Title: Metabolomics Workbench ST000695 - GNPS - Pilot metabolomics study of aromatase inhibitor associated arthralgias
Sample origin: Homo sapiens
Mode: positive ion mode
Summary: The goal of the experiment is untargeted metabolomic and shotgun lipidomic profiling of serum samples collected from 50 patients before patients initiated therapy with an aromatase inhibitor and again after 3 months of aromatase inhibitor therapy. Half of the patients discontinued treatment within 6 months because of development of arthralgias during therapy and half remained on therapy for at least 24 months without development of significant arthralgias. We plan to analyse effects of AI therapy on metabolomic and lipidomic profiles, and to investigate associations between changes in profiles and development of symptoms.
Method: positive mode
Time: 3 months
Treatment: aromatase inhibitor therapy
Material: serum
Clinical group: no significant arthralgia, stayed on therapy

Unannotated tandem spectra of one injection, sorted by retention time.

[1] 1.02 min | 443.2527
1) mz[443.2547]=100
2) mz[426.3245]=7
3) mz[407.3502]=5
4) mz[398.2395]=2
5) mz[398.2010]=14
6) mz[397.1970]=1
7) mz[389.3363]=8
8) mz[383.2360]=1
9) mz[357.0007]=1
10) mz[339.0252]=1
11) mz[338.9914]=1
12) mz[305.2260]=1
13) mz[280.2243]=2
14) mz[264.1331]=8
15) mz[263.1295]=6
16) mz[230.2493]=2
17) mz[198.9559]=2
18) mz[136.0841]=2
19) mz[135.0787]=1
20) mz[133.0768]=1
21) mz[129.0565]=1
22) mz[120.0890]=3
23) mz[119.0841]=11
24) mz[116.9701]=1
25) mz[59.0627]=25

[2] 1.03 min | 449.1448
1) mz[449.1422]=98
2) mz[440.3309]=5
3) mz[440.3173]=8
4) mz[431.3508]=8
5) mz[431.3386]=3
6) mz[431.3214]=3
7) mz[414.3191]=6
8) mz[413.3226]=6
9) mz[404.2475]=9
10) mz[393.0842]=100
11) mz[337.0221]=44
12) mz[261.0029]=5
13) mz[260.9890]=9
14) mz[163.0129]=13
15) mz[147.1159]=5
16) mz[83.0531]=6

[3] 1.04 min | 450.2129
1) mz[450.2170]=38
2) mz[433.1765]=100
3) mz[432.8875]=4
4) mz[432.3469]=3
5) mz[405.1599]=10
6) mz[394.0895]=7
7) mz[349.0999]=12
8) mz[299.1075]=5
9) mz[135.0792]=5
10) mz[119.0859]=39

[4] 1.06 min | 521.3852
1) mz[521.3779]=63
2) mz[512.8646]=23
3) mz[504.2863]=6
4) mz[504.2350]=100
5) mz[448.1729]=18
6) mz[217.1091]=8
7) mz[217.0893]=10
8) mz[195.0328]=5

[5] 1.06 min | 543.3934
1) mz[543.4012]=93
2) mz[534.8794]=27
3) mz[526.3900]=5
4) mz[526.1828]=30
5) mz[525.3365]=14
6) mz[525.3112]=30
7) mz[507.3271]=6
8) mz[507.2000]=6
9) mz[487.1113]=15
10) mz[470.1173]=16
11) mz[437.1949]=12
12) mz[351.2401]=4
13) mz[185.0762]=27
14) mz[184.0727]=100
15) mz[161.1212]=8
16) mz[159.1371]=3
17) mz[133.0823]=5
18) mz[105.1103]=7
19) mz[104.1079]=15
20) mz[86.0968]=4
21) mz[59.0513]=5

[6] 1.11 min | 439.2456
1) mz[439.2481]=100
2) mz[403.3275]=22
3) mz[338.1982]=13
4) mz[319.1511]=13
5) mz[240.1467]=11
6) mz[232.9625]=17
7) mz[214.9546]=30
8) mz[195.0378]=10
9) mz[134.0840]=8
10) mz[133.0686]=13
11) mz[133.0597]=4
12) mz[119.0851]=76
13) mz[59.0650]=3

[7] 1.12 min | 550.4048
1) mz[550.4013]=100
2) mz[541.8951]=35
3) mz[533.3672]=27
4) mz[533.2593]=27
5) mz[533.2215]=16
6) mz[515.3652]=4
7) mz[514.3484]=15
8) mz[505.2227]=39
9) mz[505.2071]=11
10) mz[477.1740]=15
11) mz[399.1879]=40
12) mz[399.1562]=13
13) mz[387.1750]=3
14) mz[385.1657]=13
15) mz[265.1092]=35
16) mz[133.0866]=2
17) mz[129.0618]=2
18) mz[119.0499]=20
19) mz[105.0665]=16

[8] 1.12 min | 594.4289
1) mz[594.4320]=100
2) mz[585.9417]=1
3) mz[585.9315]=3
4) mz[585.9142]=17
5) mz[577.2800]=18
6) mz[577.1287]=5
7) mz[559.4324]=1
8) mz[534.1628]=3
9) mz[443.2102]=1
10) mz[305.2311]=1
11) mz[299.2557]=2
12) mz[293.1768]=1
13) mz[281.2452]=1
14) mz[281.1548]=2
15) mz[281.1446]=4
16) mz[279.1613]=2
17) mz[279.1328]=2
18) mz[270.7087]=2
19) mz[261.2183]=5
20) mz[217.1757]=1
21) mz[205.1411]=2
22) mz[203.1744]=1
23) mz[203.1608]=3
24) mz[196.0314]=4
25) mz[195.0325]=1
26) mz[191.1277]=3
27) mz[159.1391]=3
28) mz[151.0709]=1
29) mz[145.1218]=1
30) mz[133.0858]=1
31) mz[131.1093]=1
32) mz[131.0697]=1
33) mz[119.0892]=2
34) mz[115.1130]=2
35) mz[79.0568]=1

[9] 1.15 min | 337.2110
1) mz[337.2114]=88
2) mz[320.1799]=10
3) mz[319.2373]=7
4) mz[319.2033]=10
5) mz[279.0894]=10
6) mz[277.0226]=22
7) mz[256.9776]=7
8) mz[256.9616]=7
9) mz[216.9434]=6
10) mz[187.1134]=7
11) mz[187.1045]=4
12) mz[159.1137]=3
13) mz[133.0648]=21
14) mz[59.0631]=100

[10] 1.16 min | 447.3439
1) mz[429.3334]=56
2) mz[305.0997]=47
3) mz[195.0443]=100
4) mz[120.0944]=69
5) mz[119.0873]=10

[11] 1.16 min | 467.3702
1) mz[467.3673]=100
2) mz[450.3327]=18
3) mz[450.2668]=9
4) mz[449.3748]=9
5) mz[431.3475]=43
6) mz[413.3422]=4
7) mz[407.1733]=13
8) mz[403.3490]=24
9) mz[389.3502]=8
10) mz[347.1426]=16
11) mz[337.2404]=8
12) mz[273.2241]=3
13) mz[195.1360]=6
14) mz[147.1184]=10

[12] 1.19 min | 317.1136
1) mz[317.1129]=100
2) mz[300.2643]=8
3) mz[282.2482]=27
4) mz[274.9843]=2
5) mz[264.2399]=10
6) mz[256.9647]=19
7) mz[246.2416]=6
8) mz[236.2468]=4
9) mz[196.9553]=5
10) mz[136.9317]=5
11) mz[98.9859]=1
12) mz[98.9740]=2
13) mz[97.1015]=2
14) mz[70.0752]=1
